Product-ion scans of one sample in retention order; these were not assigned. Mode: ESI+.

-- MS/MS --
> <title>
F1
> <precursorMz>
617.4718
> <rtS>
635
617.4732;100|615.5798;40|615.4901;19|614.4912;9|613.4850;11|573.2114;5|560.5261;9|559.5269;10
545.2339;7|540.0102;15|456.3814;6|375.9626;7|338.1703;6|255.1276;5|251.1564;6|248.9296;5
216.9194;6|211.1006;6|208.9581;6|186.1252;6|157.0262;6|123.0430;9

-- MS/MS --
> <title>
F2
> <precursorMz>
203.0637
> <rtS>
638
203.0641;100|188.0537;16|187.0316;10|186.0553;5|175.1185;6|171.9833;7|169.0724;5|163.0374;22
161.1109;6|159.1031;7|157.0785;8|156.1785;8|153.9827;12|151.9872;28|151.9558;6|135.9720;7
134.9689;7|132.0842;5|122.0764;5|121.0397;8|119.0682;5

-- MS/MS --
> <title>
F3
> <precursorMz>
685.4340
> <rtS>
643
685.4371;100|644.9999;2|407.2058;1|365.2127;1|344.2533;2|339.1449;2|337.1545;2|324.1471;2
323.1492;2|308.1124;2|299.2059;2|289.1345;2|271.0184;1|226.9501;2|225.0488;1|209.0788;2
203.0992;1|195.0998;2|193.0806;2|181.0863;1|129.9936;2|123.0876;1

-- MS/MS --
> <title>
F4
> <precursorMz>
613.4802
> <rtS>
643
613.4793;100|610.3044;2|566.5450;2|527.3494;3|453.3248;3|413.1035;2|362.1995;2|361.2004;6
334.1373;2|331.3432;2|319.0613;2|318.1610;2|310.3337;2|299.3008;2|247.1375;3|247.0907;3
242.8694;2|237.1482;2|237.0132;2|234.0819;2|219.0619;2|193.0837;4

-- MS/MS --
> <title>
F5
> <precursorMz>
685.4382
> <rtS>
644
685.4363;100|614.4938;2|559.5262;2|559.1640;2|409.1215;2|385.2015;2|383.1848;2|359.1108;2
350.1446;2|343.1562;2|325.0967;2|323.1463;2|255.9753;2|217.0498;2|216.9257;2|210.9886;2
209.0811;2|184.9798;2|180.9601;2|176.0644;2|163.0754;3|163.0241;2

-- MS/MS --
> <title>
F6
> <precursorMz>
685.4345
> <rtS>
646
685.4354;100|683.6105;2|633.2438;2|560.5461;3|559.1353;2|423.0893;2|421.1457;2|299.1043;2
281.1256;2|237.1273;2|234.0834;2|231.0491;2|226.9537;2|226.9199;2|209.0804;4|197.0827;2
196.1064;2|196.0891;2|191.0199;2|154.0647;2|132.9928;3|117.9597;2

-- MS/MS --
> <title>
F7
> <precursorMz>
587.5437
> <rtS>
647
587.5466;100|473.0263;6|396.8583;7|327.1463;7|284.2960;32|283.0848;5|282.9773;6|282.1818;6
267.9994;5|253.0027;6|245.1285;5|235.1127;6|209.0808;5|178.9040;6|177.0918;6|176.0707;11
169.0894;5|162.0520;6|160.0483;5|140.0739;7|123.0833;6|123.0467;13

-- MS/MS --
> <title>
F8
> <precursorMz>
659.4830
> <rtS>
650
633.4897;25|592.5130;38|591.4930;100|507.2814;20|495.2792;29|354.1509;20|353.1451;27|336.2081;37
317.0882;21|282.9785;18|277.1382;20|274.0697;21|216.9208;19|209.1240;19|209.0844;29|179.0690;32
178.0254;18|175.0354;19|158.9633;37|155.0296;18|121.0630;27|100.1170;31

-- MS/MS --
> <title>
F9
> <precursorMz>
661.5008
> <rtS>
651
661.4999;100|633.4865;1|605.4309;1|592.4886;2|591.5048;2|552.3331;1|551.3375;1|495.2618;3
460.8880;1|439.2109;1|410.2188;1|409.2181;3|329.1732;1|323.1372;1|319.1832;1|293.1564;1
273.0695;1|205.0473;1|199.0985;1|174.9953;1|137.0566;1|95.0529;1

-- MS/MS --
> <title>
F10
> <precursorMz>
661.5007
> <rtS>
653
661.5012;100|659.5153;1|659.3074;1|617.4680;1|592.5042;1|592.4702;1|591.5009;3|495.2616;3
439.1991;1|409.2078;2|389.1206;1|381.0168;1|353.1421;1|319.2261;1|319.1890;3|305.1411;1
291.2267;1|279.1313;1|277.0002;1|256.9048;1|209.1255;1|195.0771;1

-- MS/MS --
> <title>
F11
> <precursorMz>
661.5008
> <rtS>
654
661.4987;100|659.5147;18|592.5093;17|591.4944;54|551.3400;6|496.2771;5|495.2572;8|472.9933;5
449.1607;5|345.1525;7|311.1461;6|299.1479;6|291.0082;5|255.0266;5|251.1204;8|239.0896;8
232.1340;6|217.1201;5|209.0798;6|203.0351;6|193.0891;6|121.0520;6

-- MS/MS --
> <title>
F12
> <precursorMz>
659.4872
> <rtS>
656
593.5079;19|592.4946;69|591.4940;100|591.4497;21|551.3397;17|546.4218;19|545.4197;38|517.2985;12
407.2598;13|383.1414;11|346.2884;12|319.1899;14|299.2445;12|290.9194;11|252.8755;11|226.9534;11
197.0802;28|179.1064;11|158.9651;11|149.1002;21|147.0013;11|133.1067;12

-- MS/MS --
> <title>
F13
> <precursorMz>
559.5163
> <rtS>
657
559.5189;100|442.3083;5|300.2947;7|295.1208;5|290.2083;5|284.2741;6|275.2781;6|263.1535;5
256.2311;5|254.9707;8|253.1359;6|253.0721;6|251.9739;5|197.0011;7|189.0508;9|185.0235;6
183.9986;6|175.0373;12|169.0779;5|165.0846;5|137.0242;6|122.9847;5

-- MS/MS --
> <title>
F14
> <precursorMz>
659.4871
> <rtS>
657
593.5045;7|592.4983;51|591.4958;100|591.4366;10|591.3703;7|557.4124;7|545.4117;10|495.2722;8
389.0952;7|364.1476;6|349.2745;6|325.1039;10|319.0620;6|308.9027;6|279.1203;7|249.1337;7
237.0742;7|236.1396;6|211.0964;7|181.0819;7|147.0051;6|123.0456;6

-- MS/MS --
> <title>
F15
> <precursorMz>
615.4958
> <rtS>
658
615.4954;100|529.3853;10|501.3518;7|500.4029;4|405.1096;5|397.1854;4|337.2358;4|327.1704;4
325.1268;5|319.1144;5|312.3224;4|289.1461;4|282.1210;5|280.0785;4|275.9026;4|237.1042;4
194.1312;5|184.9850;5|156.9953;4|137.0609;7|131.0184;4|99.0865;4

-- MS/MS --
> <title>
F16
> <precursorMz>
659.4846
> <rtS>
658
657.5267;6|615.4052;6|594.4595;5|593.4829;5|592.5070;31|591.4958;100|591.4030;8|551.3387;5
522.2667;8|473.2241;5|425.0025;6|357.2261;5|355.9805;6|355.0922;9|240.9712;5|209.0794;7
207.1257;7|165.1513;5|162.0512;5|132.9896;5|123.1157;5|123.0461;7

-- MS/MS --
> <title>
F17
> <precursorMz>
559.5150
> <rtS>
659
559.5193;100|366.1879;6|365.2010;6|357.2028;8|309.0961;7|307.1541;7|301.2834;6|301.1561;6
289.0984;6|288.1497;7|269.1359;9|235.0909;10|211.0952;6|189.0256;8|188.0382;6|169.1187;8
165.0442;7|158.9681;6|147.1109;6|139.0717;7|121.0609;6|109.1060;9

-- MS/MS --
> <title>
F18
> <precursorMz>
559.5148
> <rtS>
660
559.5148;100|557.4522;6|485.0716;6|424.1945;5|423.2096;7|370.9703;7|335.1127;6|287.0520;5
277.1329;7|277.0667;6|254.9792;5|253.0974;5|227.0361;5|219.1024;5|209.0813;5|207.1026;6
199.0994;6|195.1018;10|176.0553;7|175.0148;6|140.0724;5|140.0449;6

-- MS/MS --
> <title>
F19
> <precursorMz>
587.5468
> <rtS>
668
587.5468;100|585.5172;7|482.9927;6|457.3509;6|451.1863;6|385.1310;6|343.2187;12|317.1224;8
311.2930;11|307.1130;7|293.2119;7|285.2984;20|284.2916;63|267.1260;7|251.1171;6|243.9737;6
209.0825;7|182.0965;6|175.0413;9|164.0749;7|147.1215;6|123.1203;6

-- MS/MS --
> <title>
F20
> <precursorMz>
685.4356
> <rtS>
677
685.4359;100|655.3798;2|618.5074;4|609.4045;2|517.4545;3|439.1936;2|401.2686;2|347.1824;3
321.1467;2|311.2886;3|307.1735;2|305.1406;3|241.9841;2|231.1132;3|223.0875;2|219.1043;2
207.1347;2|157.0253;3|137.0572;2|123.0453;2|120.9711;2|117.0950;2

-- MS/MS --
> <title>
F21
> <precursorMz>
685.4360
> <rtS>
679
685.4352;100|615.4935;3|599.5021;2|329.1650;2|329.1357;2|323.1402;3|321.1364;2|319.1025;2
300.1364;2|293.1422;3|285.0683;2|253.1374;2|245.1203;2|245.0365;2|239.0601;2|237.1088;5
226.9535;3|205.0488;2|162.8991;2|159.0811;3|137.0589;3|128.0797;3

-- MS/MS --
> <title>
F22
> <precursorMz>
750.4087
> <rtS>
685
713.3820;3|712.3838;19|711.3807;60|710.3826;58|709.3785;100|709.3015;4|695.3367;2|693.3527;6
198.9740;3|195.0043;2

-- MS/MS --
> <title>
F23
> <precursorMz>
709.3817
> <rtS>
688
709.3826;100|707.4595;11|693.3157;7|663.4568;10|653.3069;9|631.4228;6|608.3895;16|607.4020;13
607.3532;7|552.3364;8|551.3290;25|496.2693;10|495.2666;24|439.1900;7|371.1740;6|354.9830;8
351.0814;6|323.1436;10|313.0400;6|293.1422;7|241.0294;6|197.0752;7

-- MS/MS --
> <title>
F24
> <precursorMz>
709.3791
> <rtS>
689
709.3790;100|693.3300;7|608.3663;5|607.3827;5|587.5618;5|552.3278;10|551.3193;12|505.1926;5
497.2756;5|496.2551;5|443.3411;5|439.1988;6|333.1584;6|323.1164;4|311.1561;5|309.1659;6
295.1515;4|283.0832;7|194.0923;7|163.0763;5|158.9606;6|149.0950;5

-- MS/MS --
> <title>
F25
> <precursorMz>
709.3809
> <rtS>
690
709.3772;100|695.3511;4|694.3642;4|657.3699;4|644.5166;3|608.3898;4|607.3937;10|552.3532;4
551.3241;9|496.2657;3|495.2733;7|421.2866;4|405.1774;3|307.0987;3|259.0481;5|244.0572;3
231.0989;4|214.0358;4|163.0828;3|154.0972;3|137.0552;4|132.9834;3

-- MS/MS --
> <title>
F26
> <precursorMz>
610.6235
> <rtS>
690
566.5623;7|565.5514;9|345.1618;6|327.3373;42|311.3113;21|310.3082;96|309.3220;21|300.3179;7
299.3048;39|284.2812;9|283.2823;19|282.2783;100|281.2949;20|276.0448;5|265.1043;7|260.8885;6
251.0954;6|213.1057;6|197.0794;7|179.0752;5|153.0576;8|120.9801;5

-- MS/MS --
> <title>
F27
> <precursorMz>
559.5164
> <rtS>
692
559.5125;100|468.2641;5|423.1945;6|419.0809;6|346.9822;6|334.8793;5|315.1851;6|312.1868;5
310.3113;5|300.2923;5|297.0677;5|259.0563;5|256.2658;6|249.1036;5|225.1141;5|209.0687;5
203.9101;6|196.1052;5|176.0751;6|136.0815;6|135.0831;5|134.9996;6

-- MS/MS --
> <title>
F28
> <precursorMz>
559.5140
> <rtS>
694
559.5154;100|543.0322;5|423.2386;7|405.1850;5|389.2600;5|371.1858;5|359.2054;6|318.0557;5
311.1530;5|289.1037;8|208.1116;7|199.0746;7|197.0732;5|193.0847;8|184.9830;5|173.0251;6
163.0804;7|148.0070;6|132.9931;6|125.0694;5|125.0430;5|123.0437;13

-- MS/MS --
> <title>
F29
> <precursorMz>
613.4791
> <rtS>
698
613.4778;100|611.3595;5|449.2114;4|343.2292;5|328.3327;5|327.3312;6|323.1642;4|310.3067;19
310.2730;4|309.3289;7|299.3010;7|297.1261;5|282.2771;34|281.2956;10|280.1321;4|265.1247;4
255.2320;4|237.0879;4|226.9540;5|201.0511;6|171.0275;5|151.0436;4

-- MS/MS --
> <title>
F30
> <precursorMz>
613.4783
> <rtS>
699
613.4795;100|610.3260;3|556.3997;3|474.0474;3|343.2193;3|328.3380;2|327.3381;3|323.1484;3
311.2993;3|310.3090;13|299.3030;5|282.2760;9|282.2305;3|281.2905;4|281.1034;2|238.1149;3
237.1109;3|213.0456;3|195.0637;3|181.0905;3|176.0692;3|158.9637;3

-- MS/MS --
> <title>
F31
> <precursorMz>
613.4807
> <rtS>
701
613.4784;100|611.4317;2|537.2503;2|517.4604;2|361.1978;6|345.2025;3|327.2102;2|317.2108;3
311.3191;2|310.3069;10|309.3228;2|299.2912;5|282.2780;7|279.1065;2|278.0219;2|256.2342;2
245.0504;2|202.0419;2|176.0648;3|175.0409;3|140.9777;3|137.0649;3

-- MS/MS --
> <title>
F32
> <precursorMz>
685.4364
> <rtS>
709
685.4398;100|655.3712;4|491.1887;4|409.1530;4|394.2357;4|386.1890;5|381.1422;6|367.1723;6
340.9626;4|307.1671;4|295.1484;4|293.1316;5|272.1162;4|259.0144;4|223.0945;4|213.0223;6
193.0828;4|187.0318;4|183.0307;4|163.0013;4|158.9644;5|133.9778;5

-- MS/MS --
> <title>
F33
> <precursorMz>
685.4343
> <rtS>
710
685.4312;100|683.5278;5|683.4162;7|616.1238;4|579.4077;4|485.3353;5|447.1401;5|413.2074;5
353.2534;5|345.1636;4|335.1761;5|329.1522;7|323.1481;4|319.1072;5|301.1845;4|283.0117;5
239.0882;4|235.1259;4|226.9526;5|185.9866;4|176.0358;6|158.9684;7

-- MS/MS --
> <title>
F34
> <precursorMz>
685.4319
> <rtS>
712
685.4349;100|619.5212;16|549.1866;5|539.3698;5|479.3073;5|425.2102;7|399.1220;5|343.2203;7
324.0421;5|311.1391;8|291.1423;6|281.0332;6|280.9077;6|259.0537;6|253.1127;6|223.0913;6
209.0808;7|181.0848;6|176.0657;9|176.0241;5|162.0509;6|125.0841;5

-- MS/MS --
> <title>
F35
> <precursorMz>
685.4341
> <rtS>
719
685.4389;100|683.5939;5|683.5384;5|620.5381;12|620.5052;10|619.5237;37|584.4889;5|549.4384;6
391.0364;6|381.1909;9|381.0490;5|351.1742;5|341.1298;5|340.2404;5|329.2407;5|323.1503;7
321.7861;5|298.0237;8|262.1481;5|239.0771;5|158.9640;6|117.9622;6

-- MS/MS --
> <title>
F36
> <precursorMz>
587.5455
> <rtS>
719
587.5472;100|518.3920;5|517.1666;6|493.0160;5|353.2268;5|319.1003;5|295.1443;5|295.0814;5
285.2962;10|284.8089;5|284.2917;40|267.0467;5|231.0762;5|231.0353;5|213.0078;9|209.0848;5
197.0820;7|181.0865;8|156.9645;5|137.0954;5|130.9115;5|123.0313;6

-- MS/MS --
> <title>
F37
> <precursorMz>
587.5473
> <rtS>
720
587.5475;100|585.4353;5|545.4975;4|533.1682;4|523.2197;4|491.2559;4|467.2117;4|375.3274;5
317.0813;4|299.1394;5|285.2968;5|284.2927;33|273.3172;4|268.1161;7|247.1132;5|219.2581;4
215.1266;5|213.0022;4|181.0837;5|181.0654;4|162.0470;4|111.0826;4

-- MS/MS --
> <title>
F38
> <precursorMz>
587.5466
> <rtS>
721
587.5423;100|426.2293;5|416.1320;4|323.1449;4|311.1322;4|285.2991;7|285.2542;4|284.2940;43
283.1116;4|263.1546;4|260.0834;5|250.9686;4|245.0517;6|240.2784;4|230.9928;5|206.0575;4
193.9961;4|181.0844;5|175.0345;7|158.9723;4|120.9882;4|104.9972;5

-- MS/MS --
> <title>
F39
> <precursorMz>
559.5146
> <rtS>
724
559.5161;100|557.4474;6|425.1390;6|425.0643;6|341.1742;6|328.3205;6|301.1658;6|283.2721;6
277.1509;6|265.1797;6|256.2618;6|211.0975;8|205.0390;8|196.1055;6|193.0818;6|186.1568;6
176.0623;6|175.0159;7|158.9691;7|132.9882;6|125.0762;7|103.0176;8

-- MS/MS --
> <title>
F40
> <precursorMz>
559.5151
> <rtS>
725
559.5173;100|556.5145;7|344.1682;7|308.9887;8|300.2841;10|289.1131;9|289.0435;7|283.2562;11
257.0821;7|256.2683;8|233.1534;10|184.9815;9|184.8930;8|179.0696;7|158.9683;9|156.9540;6
147.0025;7|139.1172;7|133.9821;8|132.9864;15|115.0791;10|106.9556;7

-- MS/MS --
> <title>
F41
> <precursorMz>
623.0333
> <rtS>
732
623.0298;100|558.0154;37|541.0042;14|540.0040;98|478.9902;10|477.9846;40|475.9908;24|457.9836;11
455.9835;24|415.9716;22|413.9756;27|393.9671;35|391.9697;9|371.9667;9|354.9381;12|332.9449;9
331.9485;13|289.9423;15|287.9517;11|274.9288;9|248.9849;11|125.9946;15

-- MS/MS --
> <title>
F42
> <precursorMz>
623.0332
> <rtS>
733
623.0353;94|558.0158;24|541.0155;14|540.0048;100|477.9885;49|475.9928;29|457.9931;7|455.9840;19
415.9739;14|413.9801;19|393.9691;13|373.9673;5|353.9548;14|351.9553;12|333.9439;6|331.9518;12
329.9611;8|291.9321;5|290.9239;9|289.9448;7|204.9760;6|184.8878;8

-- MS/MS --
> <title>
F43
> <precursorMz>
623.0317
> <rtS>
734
623.0297;85|558.0168;30|541.0140;14|540.0062;100|478.9876;7|477.9900;41|475.9939;15|457.9813;7
455.9882;18|415.9720;18|413.9789;13|393.9680;22|353.9547;10|351.9579;12|333.9489;5|331.9561;13
329.9577;6|291.9393;5|289.9391;5|226.9535;8|216.9221;9|158.9652;7

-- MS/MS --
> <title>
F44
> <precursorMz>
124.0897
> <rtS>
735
124.0892;100|122.0997;13|121.0933;3|120.0844;3|109.0788;2|109.0561;2|108.0650;6|107.0646;19
106.0575;2|95.0837;2|95.0654;2

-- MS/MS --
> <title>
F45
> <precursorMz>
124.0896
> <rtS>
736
124.0905;100|122.0971;4|121.0943;8|109.0734;3|108.0584;4|107.0650;21|105.0656;3|95.0911;3

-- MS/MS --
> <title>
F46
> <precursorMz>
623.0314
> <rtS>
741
623.0319;88|558.0167;41|541.0082;10|540.0059;100|478.9880;5|477.9879;36|475.9934;23|457.9809;8
455.9894;18|415.9734;17|413.9756;14|395.9586;5|393.9691;26|352.9464;6|351.9581;8|331.9535;14
329.9568;5|291.9401;5|290.9264;7|289.9432;10|287.9485;6|269.9354;5

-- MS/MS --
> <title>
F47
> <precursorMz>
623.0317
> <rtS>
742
623.0312;87|559.0206;5|558.0165;33|541.0060;10|540.0051;100|477.9891;48|475.9930;24|457.9854;7
455.9861;23|415.9702;15|413.9775;16|395.9632;4|393.9687;25|373.9652;5|353.9537;6|351.9557;8
331.9528;15|329.9584;5|291.9356;5|289.9441;10|287.9463;6|269.9356;5

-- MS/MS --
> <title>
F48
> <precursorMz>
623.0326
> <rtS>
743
623.0317;85|559.0187;7|558.0184;34|541.0089;13|540.0060;100|477.9876;39|475.9948;19|457.9812;5
455.9873;18|415.9698;18|413.9748;18|395.9651;4|393.9687;24|391.9734;4|373.9623;6|353.9534;6
351.9591;9|331.9534;13|329.9544;4|291.9409;4|289.9462;7|269.9378;5

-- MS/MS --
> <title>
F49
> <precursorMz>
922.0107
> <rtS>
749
922.0102;100|897.9130;3|799.3535;3|798.4458;3|741.1437;2|730.9047;3|717.7375;2|716.9991;3
677.9901;3|660.6019;3|651.1830;2|639.6917;4|622.0080;4|617.6810;3|534.7286;3|523.7910;2
501.7896;3|277.1166;2|266.9136;3|250.9403;4|164.9625;3

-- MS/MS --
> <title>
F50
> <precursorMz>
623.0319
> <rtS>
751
623.0320;91|558.0159;36|541.0078;13|540.0057;100|478.9917;5|477.9874;42|475.9931;23|457.9806;7
455.9862;23|415.9706;15|413.9745;17|395.9662;5|393.9695;24|373.9661;5|353.9550;6|351.9585;10
333.9486;5|331.9527;12|311.9469;5|289.9426;7|287.9470;4|269.9386;4

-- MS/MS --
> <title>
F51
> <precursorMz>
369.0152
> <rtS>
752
349.0201;50|345.7764;52|326.9098;62|324.1429;60|310.9470;53|308.9867;73|300.9807;82|282.9114;50
278.9807;60|271.9348;66|270.9679;52|250.9368;100|238.9298;68|237.9035;60|212.9888;52|210.9182;82
166.9636;56|162.0020;68|155.0069;55|124.0938;100|120.9788;73|106.0494;52

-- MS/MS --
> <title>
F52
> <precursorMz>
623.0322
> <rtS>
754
623.0314;95|558.0166;32|541.0073;13|540.0051;100|478.9846;5|477.9893;40|475.9916;26|457.9814;7
455.9865;25|415.9714;16|413.9739;15|395.9662;4|393.9686;23|373.9642;5|353.9553;6|351.9588;11
333.9456;5|331.9536;12|291.9366;5|289.9419;10|287.9446;5|269.9354;5

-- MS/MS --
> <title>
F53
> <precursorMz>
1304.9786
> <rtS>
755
1304.9913;3|713.9572;5|711.9585;13|704.9629;6|703.9595;44|702.9599;18|701.9619;100|685.9470;12
684.9470;6|683.9496;33|681.9549;14|663.9317;5|637.9528;4|619.9499;3|602.0272;7|601.9430;2
582.0184;6|266.9091;3

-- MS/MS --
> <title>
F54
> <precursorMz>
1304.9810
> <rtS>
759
1304.9824;4|713.9584;5|713.9191;2|712.9648;2|711.9601;14|704.9639;9|703.9634;38|702.9644;15
701.9619;100|686.9401;2|685.9470;13|684.9619;5|683.9500;30|681.9540;13|663.9395;4|661.9510;2
639.9425;3|637.9520;5|603.0237;3|602.0220;10|582.0110;11|561.0015;3

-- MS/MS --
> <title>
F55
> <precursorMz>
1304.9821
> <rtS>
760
713.9606;6|711.9564;10|704.9620;4|703.9622;44|702.9688;15|701.9626;100|686.9508;3|685.9490;11
684.9495;5|683.9532;24|682.9547;2|681.9530;12|663.9506;4|639.9483;3|637.9470;5|622.0343;2
603.0173;2|602.0198;9|582.0164;12|562.0115;3|560.9922;3|266.9133;3

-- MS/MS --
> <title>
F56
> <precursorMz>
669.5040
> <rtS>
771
648.9810;5|623.0290;15|622.9551;5|622.0242;100|603.0524;4|602.0259;10|583.7784;3|582.0135;5
574.1673;3|558.0181;4|548.1476;4|541.0013;4|539.9935;13|524.0400;3|518.6765;4|455.9974;6
442.7686;3|374.0161;3|210.9258;4

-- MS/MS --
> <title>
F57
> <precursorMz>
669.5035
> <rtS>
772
666.9697;5|648.9941;5|647.9879;4|623.0289;22|622.9659;5|622.0242;100|602.0180;12|582.0204;5
561.1970;4|558.0292;5|539.9895;8|533.6683;4|517.9893;4|497.8081;4|491.6731;4|477.9794;6
467.1214;5|455.9720;5|445.7655;4|339.9679;4|332.9072;3|246.8561;6

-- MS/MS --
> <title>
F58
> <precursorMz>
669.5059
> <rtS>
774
648.9869;7|641.0073;4|623.0372;26|622.0273;100|621.9451;4|602.0191;20|582.0195;3|567.6440;3
541.0175;4|539.9972;17|539.9534;5|494.2249;3|490.6531;3|475.9766;3|472.6938;3|411.9696;3
393.9882;3|333.9506;3|330.0457;3|324.8285;3|282.8904;4|132.9756;3

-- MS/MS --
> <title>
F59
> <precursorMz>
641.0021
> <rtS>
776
640.9985;13|622.0383;17|621.9447;12|619.9384;15|614.6758;14|603.0355;16|602.0237;100|583.6857;12
580.0200;13|544.3086;12|540.0061;12|528.2550;15|518.0363;13|494.1971;16|364.8599;14

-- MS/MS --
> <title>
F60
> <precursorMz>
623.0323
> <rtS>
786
623.0308;88|558.0156;37|541.0073;12|540.0056;100|478.9884;5|477.9875;40|475.9923;25|457.9845;8
455.9855;22|415.9715;14|413.9767;17|395.9644;5|393.9689;22|353.9551;7|351.9583;10|331.9540;14
329.9571;5|311.9456;4|291.9390;5|290.9266;5|289.9428;8|287.9453;4

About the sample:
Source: Bacillus subtilis
Acquired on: maXis
Study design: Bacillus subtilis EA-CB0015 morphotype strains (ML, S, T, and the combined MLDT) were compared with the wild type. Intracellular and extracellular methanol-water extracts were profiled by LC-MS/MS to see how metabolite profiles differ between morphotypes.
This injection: strain: EA-CB0015; genotype: morphotype ML
Study: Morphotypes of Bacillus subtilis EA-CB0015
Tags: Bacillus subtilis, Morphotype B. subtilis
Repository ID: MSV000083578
